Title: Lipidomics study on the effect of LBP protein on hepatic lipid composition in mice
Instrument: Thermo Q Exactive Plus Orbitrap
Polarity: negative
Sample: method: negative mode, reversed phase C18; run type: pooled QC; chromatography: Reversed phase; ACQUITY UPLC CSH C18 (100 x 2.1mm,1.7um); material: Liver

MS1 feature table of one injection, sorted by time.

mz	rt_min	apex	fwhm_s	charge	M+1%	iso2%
1591.2392	10.82	4.0e5	7	1	129	64
654.4997	10.82	2.9e5	8	-	-	-
968.5839	10.82	2.2e5	13	-	-	-
201.1581	10.82	1.4e5	5	-	-	-
1539.1517	10.82	8.6e4	13	-	-	-
1620.2148	10.84	1.2e6	7	1	97	46
208.1518	10.84	1.2e6	7	2	15	-
772.5865	10.84	8.6e5	7	1	53	-
208.4026	10.84	6.0e5	7	-	-	-
208.1582	10.84	5.2e5	7	2	20	-
822.5798	10.84	4.7e5	9	1	59	-
833.7043	10.84	4.0e5	7	-	-	-
208.4090	10.84	2.5e5	7	-	-	-
833.6862	10.84	2.4e5	5	-	-	-
832.1752	10.84	1.6e5	7	-	-	-
1540.1658	10.84	1.5e5	8	-	-	-
916.5719	10.84	1.1e5	5	-	-	-
1555.1523	10.84	9.3e4	11	-	-	-
207.1022	10.84	8.4e4	32	-	-	-
788.5612	10.86	1.0e6	7	1	48	-
803.5771	10.86	3.6e5	5	-	-	-
849.5967	10.86	1.3e5	11	1	71	-
1189.7478	10.86	1.3e5	15	-	-	-
962.5648	10.86	1.3e5	11	-	-	-
1514.1491	10.86	9.8e4	11	-	-	-
283.1914	10.86	9.3e4	40	-	-	-
946.5830	10.86	8.6e4	9	-	-	-
1019.5384	10.86	8.0e4	9	-	-	-
908.6398	10.88	7.7e5	8	1	54	15
598.5427	10.88	6.6e5	5	1	44	-
1582.1765	10.88	4.5e5	5	1	99	-
1643.2691	10.88	3.9e5	7	1	121	-
986.1687	10.88	2.2e5	9	2	119	-
866.6274	10.88	9.5e4	9	-	-	-
1186.6583	10.88	8.8e4	11	-	-	-
923.6478	10.91	1.0e6	8	1	65	16
862.5581	10.91	8.5e5	11	1	56	15
1014.7124	10.91	5.2e5	7	1	72	18
795.6415	10.91	5.1e5	7	1	45	-
614.5191	10.91	4.7e5	7	1	52	-
